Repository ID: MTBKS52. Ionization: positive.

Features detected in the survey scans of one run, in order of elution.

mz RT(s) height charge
128.957 3 3.6e1 -
143.964 7 1.5e1 -
145.930 8 2.0e1 -
118.943 8 1.4e1 -
135.945 9 1.4e1 -
128.954 10 4.3e1 -
158.003 10 1.1e1 -
143.960 12 1.9e1 -
139.028 12 7.1e0 -
118.944 13 1.5e1 -
115.966 13 7.1e0 -
128.952 13 3.9e1 -
117.939 14 2.7e1 -
145.933 14 2.7e1 -
102.095 15 1.7e1 -
143.965 16 1.9e1 -
145.929 18 2.7e1 -
139.964 19 1.2e1 -
142.969 19 1.6e1 -
128.954 20 3.5e1 -
163.948 23 8.1e0 -
100.934 23 7.3e0 -
107.953 23 1.0e1 -
143.963 24 1.9e1 -
135.949 25 2.1e1 -
139.966 25 1.4e1 -
112.960 25 9.1e0 -
117.935 25 2.2e1 -
102.093 27 2.0e1 -
128.954 28 3.6e1 -
130.968 29 2.8e1 -
145.935 29 2.3e1 -
118.946 30 1.9e1 -
139.022 31 8.1e0 -
114.969 31 1.0e1 -
186.961 32 2.5e1 -
159.970 33 8.1e0 -
113.965 35 4.6e1 -
155.004 36 1.3e1 -
241.894 36 1.0e1 -
118.943 37 1.6e1 -
112.959 37 1.0e1 -
102.093 38 2.6e1 -
117.939 38 2.3e1 -
130.967 39 2.7e1 -
113.968 40 5.2e1 -
146.170 41 4.2e1 -
100.028 42 4.8e1 -
296.951 42 4.8e1 -
256.945 42 3.5e1 -
115.992 42 3.5e1 -
481.865 42 2.9e1 -
116.988 42 2.5e1 -
222.917 42 2.4e1 -
131.037 42 1.8e1 -
582.908 42 1.6e1 -
300.906 43 5.5e1 -
555.867 43 4.7e1 -
441.881 43 4.5e1 -
702.805 43 4.4e1 -
327.904 43 3.9e1 -
330.857 43 3.7e1 -
123.044 43 3.7e1 -
611.891 43 3.6e1 -
610.893 43 3.6e1 -
133.001 43 3.4e1 -
105.006 43 3.4e1 -
497.915 43 2.8e1 -
130.041 43 2.8e1 -
127.026 43 2.7e1 -
147.052 43 2.3e1 -
675.844 43 2.2e1 -
156.018 43 1.9e1 -
110.266 43 1.5e1 -
151.955 43 1.4e1 -
680.833 43 1.2e1 -
700.794 43 4.6e1 -
783.829 43 1.6e1 -
118.948 43 1.0e1 -
125.037 43 9.1e0 -
117.947 44 2.8e1 -
226.908 44 1.4e1 -
240.922 44 1.3e1 -
153.036 44 2.1e1 -
131.132 45 2.2e1 -
1033.551 47 5.2e1 -
1199.470 47 3.8e1 -
360.842 47 5.5e1 -
1102.516 47 5.2e1 -
1124.497 47 5.0e1 -
1109.500 47 4.5e1 -
802.586 47 4.4e1 -
949.578 47 4.4e1 -
1186.460 47 4.1e1 -
1285.431 47 3.7e1 -
1420.398 47 3.4e1 -
1158.478 48 5.8e1 -
1286.435 48 5.3e1 -
293.858 48 5.2e1 -
1050.512 48 5.2e1 -
956.564 48 4.5e1 -
1138.450 48 4.3e1 -
1604.323 48 3.5e1 -
952.552 48 4.9e1 -
336.954 50 5.2e1 -
247.063 52 2.9e1 -
118.090 52 4.3e1 -
177.067 52 3.0e1 -
1049.322 56 5.6e1 -
1209.384 56 3.8e1 -
112.051 56 2.6e1 -
515.132 56 1.7e1 -
115.039 57 4.4e1 -
109.030 57 4.2e1 -
204.091 57 2.9e1 -
106.051 57 1.4e1 -
136.063 57 4.4e1 -
775.151 57 2.0e1 -
134.048 58 4.0e1 -
337.092 58 3.3e1 -
495.027 58 3.6e1 -
776.112 58 3.6e1 -
306.011 58 2.9e1 -
859.132 59 4.4e1 -
386.031 59 1.9e1 -
277.974 59 5.7e1 -
157.013 60 3.1e1 -
532.069 60 9.2e0 -
324.015 60 2.6e1 -
461.199 60 9.1e0 -
519.013 61 1.4e1 -
210.940 61 1.4e1 -
363.015 62 2.7e1 -
101.025 62 7.2e0 -
102.059 63 1.3e1 -
499.135 63 1.0e1 -
128.951 64 1.2e1 -
348.069 64 2.4e1 -
333.972 64 1.7e1 -
184.070 64 7.1e0 -
115.038 65 1.7e1 -
333.966 65 1.3e1 -
337.087 65 1.1e1 -
141.960 66 1.9e1 -
205.954 66 3.5e1 -
321.970 66 3.3e1 -
185.011 66 2.0e1 -
157.017 67 3.8e1 -
116.072 67 9.1e0 -
101.022 67 8.1e0 -
365.110 67 3.5e1 -
361.997 67 1.8e1 -
334.964 67 1.2e1 -
261.055 68 2.0e1 -
203.053 68 8.1e0 -
276.121 70 3.5e1 -
115.043 70 1.7e1 -
210.941 70 8.1e0 -
123.059 70 8.1e0 -
143.960 71 1.5e1 -
202.958 71 1.3e1 -
265.014 71 1.3e1 -
148.063 72 2.6e1 -
514.132 72 8.1e0 -
141.964 75 5.1e1 -
127.042 75 1.2e1 -
130.969 75 1.8e1 -
241.985 75 1.0e1 -
152.060 76 3.4e1 -
102.093 76 1.8e1 -
130.049 76 1.3e1 -
174.088 76 8.1e0 -
118.948 76 1.3e1 -
145.964 76 1.3e1 -
345.968 76 7.3e0 -
115.042 78 2.7e1 -
259.964 78 1.3e1 -
337.097 78 1.2e1 -
130.089 78 5.7e1 -
146.094 78 5.6e1 -
161.092 79 2.6e1 -
145.927 81 9.1e0 -
202.952 81 7.7e0 -
128.955 81 2.8e1 -
261.061 81 1.6e1 -
113.027 82 1.7e1 -
143.960 82 1.5e1 -
158.967 83 3.9e1 -
130.969 84 2.3e1 -
104.055 85 2.6e1 -
285.974 85 1.1e1 -
155.003 86 1.1e1 -
185.012 88 2.0e1 -
212.952 88 1.1e1 -
320.152 88 9.1e0 -
189.037 88 1.3e1 -
405.992 89 5.8e1 -
123.012 89 2.6e1 -
448.981 89 8.1e0 -
130.054 89 2.3e1 -
148.059 89 1.8e1 -
347.976 89 1.3e1 -
385.086 89 9.9e0 -
322.091 90 5.8e1 -
406.151 90 4.3e1 -
102.095 90 1.9e1 -
115.038 90 1.4e1 -
175.031 90 3.5e1 -
287.985 90 2.0e1 -
323.090 90 1.0e1 -
154.997 90 8.1e0 -
263.958 91 3.5e1 1
348.073 91 3.3e1 -
230.997 91 3.2e1 -
446.902 91 9.1e0 -
360.148 92 1.4e1 -
246.147 92 1.1e1 -
158.967 93 3.7e1 -
256.131 93 2.9e1 -
130.970 93 2.7e1 -
102.091 93 1.4e1 -
347.881 93 7.1e0 -
113.968 94 3.8e1 -
130.050 95 2.5e1 -
104.108 96 1.9e1 -
170.081 96 1.6e1 -
275.994 97 7.1e0 -
130.969 98 2.5e1 -
182.081 100 1.9e1 -
322.592 101 2.3e1 -
186.962 101 1.6e1 -
139.021 101 1.5e1 -
117.939 102 2.0e1 -
143.966 102 1.4e1 -
514.128 102 1.3e1 -
166.063 102 3.3e1 -
121.068 102 2.1e1 -
124.048 104 2.1e1 -
182.079 104 1.9e1 -
193.930 106 7.2e0 -
130.051 107 2.8e1 -
141.011 107 8.1e0 -
156.972 107 7.1e0 -
313.575 108 7.2e0 -
643.183 110 3.6e1 -
514.139 110 2.6e1 -
143.962 110 1.2e1 -
330.072 110 3.9e1 -
130.969 110 2.5e1 -
331.061 110 7.1e0 -
102.094 111 2.1e1 -
115.957 112 8.1e0 -
229.156 113 4.2e1 -
275.570 113 2.2e1 -
666.077 113 5.3e1 -
119.052 113 5.2e1 -
152.059 114 3.6e1 -
269.575 114 1.2e1 -
219.139 114 2.2e1 -
159.032 114 1.1e1 -
549.254 115 1.0e1 -
169.015 116 3.0e1 -
241.162 116 3.2e1 -
159.970 116 7.1e0 -
133.109 118 3.9e1 -
145.932 119 1.2e1 -
130.968 120 2.8e1 -
241.156 120 2.6e1 -
219.140 120 2.0e1 -
155.008 120 1.4e1 -
649.222 120 1.2e1 -
186.962 121 2.2e1 -
102.095 121 1.6e1 -
288.203 122 1.7e1 -
155.001 123 1.4e1 -
111.021 125 1.8e1 -
139.027 126 1.2e1 -
112.961 127 1.3e1 -
111.025 128 1.5e1 -
102.090 128 1.4e1 -
422.123 129 1.7e1 -
115.966 129 1.0e1 -
114.972 130 1.4e1 -
117.935 131 1.1e1 -
117.940 133 1.1e1 -
111.022 134 1.6e1 -
115.973 134 1.1e1 -
158.006 135 1.4e1 -
275.113 135 1.0e1 -
143.960 135 9.1e0 -
186.961 136 2.3e1 -
310.168 138 1.0e1 -
189.122 139 2.2e1 -
112.960 140 1.0e1 -
283.134 141 2.4e1 -
114.977 141 1.2e1 -
186.965 141 2.1e1 -
102.094 142 2.1e1 -
111.025 142 2.0e1 -
145.932 142 1.5e1 -
179.056 143 1.5e1 -
117.936 143 1.4e1 -
114.974 143 1.3e1 -
145.928 145 1.2e1 -
111.990 145 9.1e0 -
186.964 145 2.5e1 -
143.964 145 9.5e0 -
535.134 146 1.5e1 -
328.206 146 1.5e1 -
111.023 147 1.8e1 -
138.059 149 1.1e1 -
180.092 152 1.1e1 -
131.050 153 5.4e1 -
149.062 153 4.4e1 -
452.177 153 1.0e1 -
103.059 154 1.9e1 -
139.026 154 8.1e0 -
102.090 154 1.7e1 -
117.940 154 1.0e1 -
145.930 155 1.3e1 -
137.065 155 1.6e1 -
115.967 156 1.2e1 -
362.207 156 8.1e0 -
114.978 157 7.7e0 -
308.090 158 1.5e1 -
370.007 159 5.4e1 -
203.143 159 3.4e1 -
169.051 159 2.1e1 -
137.023 159 1.5e1 -
145.935 159 8.3e0 -
195.133 160 1.3e1 -
110.017 160 1.0e1 -
282.159 160 1.1e1 -
123.046 161 1.4e1 -
128.955 161 3.8e1 -
112.962 162 7.7e0 -
308.101 162 2.7e1 -
117.938 163 8.7e0 -
404.160 163 3.1e1 -
132.104 164 8.1e0 -
111.020 165 2.1e1 -
201.020 165 8.1e0 -
139.988 165 8.1e0 -
115.970 167 1.0e1 -
111.024 170 2.6e1 -
233.154 171 4.8e1 -
128.954 171 4.6e1 -
102.095 171 2.1e1 -
132.104 171 1.8e1 -
112.016 171 9.1e0 -
145.932 173 1.3e1 -
115.970 173 9.1e0 -
186.962 174 2.9e1 -
117.936 174 9.1e0 -
102.092 174 2.5e1 -
111.983 175 1.3e1 -
135.104 176 2.1e1 -
243.140 176 3.3e1 -
155.005 176 2.4e1 -
159.969 176 1.4e1 -
158.009 179 1.5e1 -
229.161 179 1.4e1 -
115.971 179 8.1e0 -
111.020 180 2.1e1 -
102.089 180 1.5e1 -
114.974 180 1.2e1 -
142.972 181 9.1e0 -
139.032 181 9.1e0 -
145.932 183 1.2e1 -
158.002 184 1.4e1 -
110.015 184 7.1e0 -
159.970 184 1.3e1 -
130.969 185 4.8e1 -
231.174 185 4.1e1 -
155.000 185 1.2e1 -
102.013 185 8.7e0 -
916.240 185 1.1e1 -
229.159 186 4.6e1 -
111.020 187 2.3e1 -
110.020 188 9.1e0 -
186.960 190 2.8e1 -
112.961 190 1.0e1 -
102.018 191 9.1e0 -
146.062 191 2.4e1 -
145.936 191 1.3e1 -
111.023 193 2.4e1 -
186.964 194 2.3e1 -
308.169 194 8.4e0 -
114.972 195 1.5e1 -
111.987 196 1.1e1 -
130.012 196 7.4e0 -
154.996 199 1.5e1 -
169.981 199 1.2e1 -
117.937 199 9.1e0 -
102.093 200 2.6e1 -
128.956 200 5.2e1 -
261.150 200 3.6e1 -
145.938 200 1.4e1 -
758.228 200 9.1e0 -
581.153 202 1.2e1 -
